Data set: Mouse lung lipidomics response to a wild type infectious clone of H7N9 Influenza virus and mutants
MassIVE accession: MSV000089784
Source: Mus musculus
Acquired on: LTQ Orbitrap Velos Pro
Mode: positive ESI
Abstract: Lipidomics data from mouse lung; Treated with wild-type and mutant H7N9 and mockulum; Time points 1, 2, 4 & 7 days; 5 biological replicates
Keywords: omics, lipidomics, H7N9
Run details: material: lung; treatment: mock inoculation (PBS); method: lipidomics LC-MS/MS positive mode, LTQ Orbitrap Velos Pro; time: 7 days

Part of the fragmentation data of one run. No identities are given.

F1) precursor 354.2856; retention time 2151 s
103.0562 999
175.0480 672
266.9822 142
309.2834 51
337.2418 296

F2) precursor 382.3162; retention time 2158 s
103.0614 999
175.1256 561
324.1879 47
337.1817 284
346.2267 62
364.3254 288
365.2967 78

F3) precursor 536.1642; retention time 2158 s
147.0657 44
149.0448 593
167.0554 122
221.0840 130
223.0634 106
225.0425 43
239.0947 58
281.0511 822
299.0617 999
326.9656 66
341.0180 106
344.9760 245
359.0282 153
415.0364 481

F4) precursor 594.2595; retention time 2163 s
399.1455 47
429.1848 160
447.1405 239
489.0855 999
576.5283 66

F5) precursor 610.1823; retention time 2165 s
149.0447 152
221.0839 268
239.0946 120
266.9982 50
281.0511 167
285.0094 279
299.0615 197
344.9764 40
355.0694 999
400.9844 119
415.0358 90
418.9940 67

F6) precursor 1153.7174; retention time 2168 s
461.1157 209
548.1351 213
603.9603 173
734.5615 228
735.2604 321
747.5060 225
752.3140 365
845.7490 407
879.3365 237
884.4102 454
893.4545 181
937.5656 180
949.7930 593
952.6346 188
970.6176 244
991.7361 231
1003.9015 252
1035.1678 225
1065.2955 289
1068.5094 525
1091.4302 316
1093.5304 482
1095.6284 377
1096.6896 213
1109.6619 363
1113.5807 178
1135.6312 999
1136.7286 584

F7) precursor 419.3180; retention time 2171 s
71.1027 93
85.1097 167
113.0663 94
127.0692 554
141.0629 121
148.9509 133
261.0275 229
275.0845 999
289.0587 242
293.1212 216

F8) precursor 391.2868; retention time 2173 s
71.0930 124
113.0520 353
148.9439 942
166.9303 203
261.0701 236
279.0820 999
373.3125 77

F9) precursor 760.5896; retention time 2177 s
184.0074 999
281.0472 72
281.9959 45
283.1141 60
431.1121 72
504.2118 61
505.0898 103
575.5073 399
619.5879 44
637.5278 40
742.5498 69
743.4844 45

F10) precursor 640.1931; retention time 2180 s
281.0312 999
283.2956 80
297.0464 900
298.9587 423
311.3201 85
355.0930 777
371.0963 864
373.1004 254
429.8969 68
445.2417 191
455.4040 299
489.1360 85
503.1589 251
517.3297 67
535.1614 553
541.3583 92
551.5740 68
558.7833 89
577.2427 431
581.6262 136
582.4460 240
583.2969 854
584.2446 378
594.6206 544
595.3787 649
621.7498 339
622.4968 293
623.6705 297

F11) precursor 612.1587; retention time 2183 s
149.0449 719
150.0430 95
151.0417 155
167.0555 170
221.0842 604
222.0849 166
223.0799 245
225.0443 193
239.0948 243
241.0912 146
268.9956 149
281.0514 406
283.0478 243
285.0093 923
286.0101 352
287.0070 641
299.0621 556
300.0619 169
301.0595 285
344.9753 112
346.9735 170
355.0692 610
356.0713 365
357.0674 999
401.9831 147
402.9830 308
419.9968 87
420.9922 107

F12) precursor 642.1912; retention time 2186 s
281.0662 400
282.0573 169
283.1043 310
297.0979 289
298.0330 175
299.0615 391
301.0364 133
355.1581 183
356.0603 203
357.0787 207
371.2646 230
372.1403 138
373.1337 270
447.1901 111
505.3806 163
537.1556 350
543.5500 102
547.1583 102
561.3226 183
579.3130 295
582.4632 102
595.2701 115
596.9601 999
597.6597 251
607.0715 119
623.5211 345
624.4919 614
625.7153 171

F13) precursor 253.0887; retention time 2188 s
59.0627 308
137.1546 52
151.0918 69
169.1259 76
177.1120 42
193.0916 219
195.0286 494
196.1000 45
197.1602 91
207.1997 88
209.1491 46
210.9916 882
217.2611 241
235.2444 999

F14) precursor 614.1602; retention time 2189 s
281.0868 206
282.0434 126
283.0432 201
297.0093 227
298.1114 94
298.9987 230
300.1091 47
300.9753 105
354.9847 73
356.0686 97
357.0167 294
358.0565 115
359.0466 106
371.1068 111
372.1046 50
373.0515 192
375.0401 100
415.1909 44
551.4212 98
595.7643 158
596.5790 309
597.2517 999

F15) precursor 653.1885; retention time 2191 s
145.1868 90
195.0372 82
255.1708 82
283.2980 75
313.2861 83
341.2493 231
342.2035 110
353.3370 111
369.2749 146
373.0283 107
391.0870 298
437.2888 103
447.1037 999
467.4160 118
468.4322 256
566.2607 89
572.6829 85
575.0153 68
577.4522 142
579.5180 99
589.5745 112
590.5751 304
593.3853 92
595.4308 158
597.3519 513
607.4709 199
635.3748 585
636.4448 229

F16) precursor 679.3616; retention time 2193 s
184.0036 114
193.1207 76
285.2277 76
298.9770 92
349.3597 67
381.2292 69
395.3053 81
489.3406 73
494.4108 166
534.8800 84
549.4716 166
562.4431 106
563.4359 93
575.1984 119
593.1069 99
602.6384 91
616.4413 112
619.3898 143
621.4600 189
623.2538 136
633.6633 116
634.4949 132
643.5260 162
645.5406 84
660.5878 159
661.5669 999
662.4426 410
670.6049 81

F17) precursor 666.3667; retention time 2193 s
223.0515 47
271.2050 81
279.1138 86
335.1765 90
433.1531 63
453.1219 86
509.1838 402
565.2466 119
621.3090 999

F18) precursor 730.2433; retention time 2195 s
151.1115 57
184.0730 999
277.2157 283
355.0675 56
589.4789 343

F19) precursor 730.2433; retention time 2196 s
184.0910 96
206.9927 86
223.0399 132
281.0460 163
297.0810 166
341.0530 47
355.0354 436
371.1108 534
429.1356 737
445.1042 999
519.1691 164
545.4490 41
589.5178 848
667.1346 427
670.5024 76
685.4480 43
712.6158 76
713.7104 52

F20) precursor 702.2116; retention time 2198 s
184.0499 155
223.0493 165
297.1100 249
315.1549 167
355.0222 391
364.3733 228
371.2119 255
402.2039 335
429.1406 354
445.0941 871
463.2235 153
464.4054 153
482.8973 242
491.1493 173
517.4780 284
588.4319 154
602.5766 172
615.3211 200
626.5459 284
640.5135 214
642.4493 276
644.5530 999
651.2241 215
657.2833 230
667.2301 727
672.4182 150
684.6561 714
685.5223 295

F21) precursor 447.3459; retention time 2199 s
99.0949 140
141.0444 701
148.9520 60
289.0519 999
307.1783 347
343.0038 47
402.2492 41
429.3563 111
430.3182 80
431.0548 687

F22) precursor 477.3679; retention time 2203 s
221.1477 53
222.1688 55
369.2065 65
370.1873 153
403.3381 44
417.2515 75
419.3742 43
431.2198 96
432.3511 809
444.2535 74
460.2514 999
461.1438 44

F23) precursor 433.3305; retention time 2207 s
98.9841 999
149.0231 230
208.9527 192
210.9498 339
320.9186 55
322.9153 49

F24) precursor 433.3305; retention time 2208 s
83.0948 97
85.1022 473
99.0840 141
126.9882 755
140.9849 630
148.9596 127
167.0200 104
208.9442 83
210.9416 99
238.9443 67
269.0290 101
275.0330 768
289.1606 600
293.0626 999
307.1371 544
318.9407 99
320.8512 906
321.9059 95
322.8166 659
342.9604 52
344.0907 61
345.0818 132
377.1950 208
388.3028 108
397.0330 54
414.4894 67
415.3755 245
416.2759 120

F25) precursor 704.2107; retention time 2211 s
183.9782 999
184.9287 160
392.3618 55
395.3276 57
428.9748 97
431.2804 57
447.2806 46
519.5270 48
563.6686 103
574.3845 41
628.3612 87
644.5322 88
646.5995 58
648.4060 44
669.1447 54
670.0667 54
686.3135 478
687.4900 59

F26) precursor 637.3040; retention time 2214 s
337.0229 69
393.0862 158
469.1179 45
525.1788 436
581.2420 999
637.3036 149

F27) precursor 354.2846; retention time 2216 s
103.0389 999
175.0470 677
266.9601 84
336.3950 97
337.2325 356

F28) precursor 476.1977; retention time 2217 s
221.0308 74
295.1239 44
369.1334 243
413.2587 47
431.2798 685
443.2413 59
459.0727 999

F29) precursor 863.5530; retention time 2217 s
120.9659 391
184.0732 152
207.9978 999
239.1064 70
291.1955 71
300.0641 55
340.0877 58
353.7094 67
358.6811 55
394.8679 65
396.2035 63
426.1594 98
471.3545 56
591.6374 73
665.6182 66
749.3371 58
776.5472 62
828.7037 53

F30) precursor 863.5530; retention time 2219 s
207.9622 233
511.3803 51
549.5997 68
605.5101 44
656.6697 250
677.8320 117
678.6150 999
679.8125 42
696.9148 57
765.7424 156
776.5780 828
777.6298 60
789.6976 69
790.9733 52
800.7418 44
803.5525 90
804.6157 173
805.5604 60
820.0983 52
821.6737 70
834.6128 56
845.6943 240
846.5591 102

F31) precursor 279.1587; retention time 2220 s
149.0214 226
167.0783 92
205.0103 999
205.7896 44
261.1854 270

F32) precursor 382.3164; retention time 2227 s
103.0346 999
175.1377 373
319.2072 52
337.3432 202
364.2556 296
365.2622 77

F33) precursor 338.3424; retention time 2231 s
177.1785 60
226.2238 55
233.2755 46
239.2878 42
254.2840 49
265.3066 49
268.3338 50
278.1926 53
280.1578 42
293.2826 249
303.3534 385
320.3473 248
321.3276 999
322.0447 70

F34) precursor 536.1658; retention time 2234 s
147.0653 43
149.0446 583
167.0551 116
221.0838 128
223.0631 92
239.0943 60
281.0507 821
299.0613 999
326.9646 70
341.0175 97
344.9755 223
359.0276 172
415.0359 466

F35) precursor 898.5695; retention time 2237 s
526.3354 165
533.7742 60
546.9327 116
552.5742 94
595.1377 82
614.3711 198
619.4896 62
638.3802 73
694.3077 73
708.4807 98
713.6897 696
720.5168 71
731.7186 95
758.6241 75
797.1273 169
811.4735 999
812.4891 353
813.5930 343
838.5609 132
839.5817 142
840.6182 320
862.5004 130
863.4768 85
864.7460 74
866.7087 109
868.6597 96
880.5576 574
881.4840 123

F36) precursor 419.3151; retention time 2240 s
85.1208 142
113.0462 52
127.0141 512
141.0589 46
148.9073 224
261.0639 147
275.0307 999
289.0920 127
293.0950 204
401.3334 47

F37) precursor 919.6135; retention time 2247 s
504.6172 185
553.8152 141
556.3459 149
592.4055 430
610.3936 141
634.4073 317
635.4385 136
641.3948 141
700.1329 219
713.5625 135
733.5142 249
742.4528 131
757.5298 219
760.5365 228
812.6158 234
816.5614 172
832.5374 999
833.5488 165
834.7960 664
856.7745 178
859.7666 580
860.8131 191
861.7075 377
863.3435 174
874.8221 355
875.6888 256
885.6697 343
901.6641 582

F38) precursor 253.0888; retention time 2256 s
147.1120 50
169.0995 53
183.2318 43
193.1673 97
194.9995 631
197.1597 105
199.1696 40
207.1375 124
210.9878 863
217.2283 158
225.2194 44
235.1540 999

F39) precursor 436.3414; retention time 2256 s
98.9841 459
100.1121 999
112.9806 43
149.0232 405
167.0015 84
169.8971 43
170.9309 49
324.2333 60
359.2224 51

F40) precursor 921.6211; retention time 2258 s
363.2044 254
465.3489 234
536.4801 211
604.4663 177
614.3217 183
637.2720 424
647.6273 287
657.8171 261
665.5732 216
681.4551 178
685.4132 174
702.5911 174
736.4885 490
749.3778 200
781.6810 609
785.2933 201
805.7301 197
834.6370 747
835.5154 229
836.8485 364
839.6759 374
845.6060 371
858.6781 270
863.5765 324
865.6083 199
874.9481 193
885.8030 197
903.6445 999

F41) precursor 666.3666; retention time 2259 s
223.0515 60
271.2057 62
279.1142 98
335.1764 107
433.1535 100
453.1220 111
509.1839 453
565.2462 114
621.3091 999

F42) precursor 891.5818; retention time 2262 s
294.2266 59
578.5905 56
590.5150 69
591.4822 72
594.1559 62
607.2530 113
608.2509 72
617.7552 76
647.5426 999
652.7687 237
705.6493 86
706.6740 439
707.5021 124
733.8983 61
734.5586 65
755.6246 57
803.5408 223
804.6813 263
805.5240 80
806.6001 146
828.6781 113
831.7988 105
832.6791 62
833.5771 130
848.6515 63
855.5011 85
873.5333 380
874.6499 164

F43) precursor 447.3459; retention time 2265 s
141.0933 734
149.0436 45
289.0948 999
289.7889 42
307.2084 350
343.0850 61
389.1434 53
429.3957 138
431.0334 691

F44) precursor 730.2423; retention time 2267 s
184.0746 375
206.9944 78
223.0373 152
281.0283 121
296.9957 66
354.9969 417
364.1701 79
371.0228 602
371.7115 129
429.0549 783
445.0645 999
463.1979 58
470.3558 66
502.8306 61
519.1351 62
545.4822 196
589.4852 402
593.1410 80
631.5941 77
632.8207 63
653.1930 230
654.2789 82
667.0280 829
670.5107 233
671.5391 69
685.5325 140
711.4236 91
712.5083 411

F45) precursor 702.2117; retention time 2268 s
184.0366 264
184.9642 137
281.0312 122
305.1683 102
309.7487 106
364.3441 241
371.1412 123
390.2907 154
445.2080 198
459.5053 123
496.3084 111
517.4213 174
599.2402 108
604.3031 294
614.3597 148
615.2896 112
617.3336 137
625.3988 119
628.1628 105
639.6882 150
644.3590 145
657.5594 270
659.4890 107
666.5249 142
667.1765 189
683.6743 336
684.5952 999
685.5206 428

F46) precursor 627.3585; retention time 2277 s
194.9892 86
269.3002 56
339.2971 40
341.3169 999
342.0175 105
564.5703 55
569.3349 42
609.4039 135
610.3557 78

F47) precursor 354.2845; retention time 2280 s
103.0259 999
175.0830 731
267.0143 74
337.2321 340

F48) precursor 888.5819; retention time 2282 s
217.1724 68
455.3941 292
456.3141 164
457.2651 49
525.4296 49
624.5991 47
684.6406 53
703.6653 999
704.5800 89
769.5685 52
800.5544 385
801.5104 755
804.6685 50
814.6278 90
825.5386 55
828.4567 125
829.6851 93
830.4764 134
832.5543 80
837.5016 65
843.6665 76
852.6061 149
853.4937 56
856.5551 52
857.6483 159
858.3950 51
870.5232 532
872.0900 91

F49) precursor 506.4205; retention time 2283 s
123.0980 45
155.1633 117
169.2197 43
251.0853 95
283.0146 60
327.0495 45
418.2319 66
425.2904 62
443.0862 109
447.4189 70
448.3966 69
449.2336 81
461.3498 999
462.1561 42
488.4013 294
489.3763 189
490.1242 70
497.6994 44

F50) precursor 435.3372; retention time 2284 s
85.1164 380
99.0887 178
127.0559 558
128.1577 369
129.1204 116
141.0664 442
142.1167 624
210.9667 132
275.0840 134
276.1908 555
277.2232 545
289.1983 313
290.1659 351
291.2316 378
293.2324 89
294.2343 305
295.1812 225
308.3099 158
309.2544 414
321.0183 330
322.9350 999
323.9159 194
324.9761 376
361.2244 86
377.2491 94
379.2621 123
389.4222 82
417.3203 702

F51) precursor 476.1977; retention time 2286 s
221.0597 57
369.0595 307
431.2595 454
443.1659 95
458.4150 256
459.1423 999
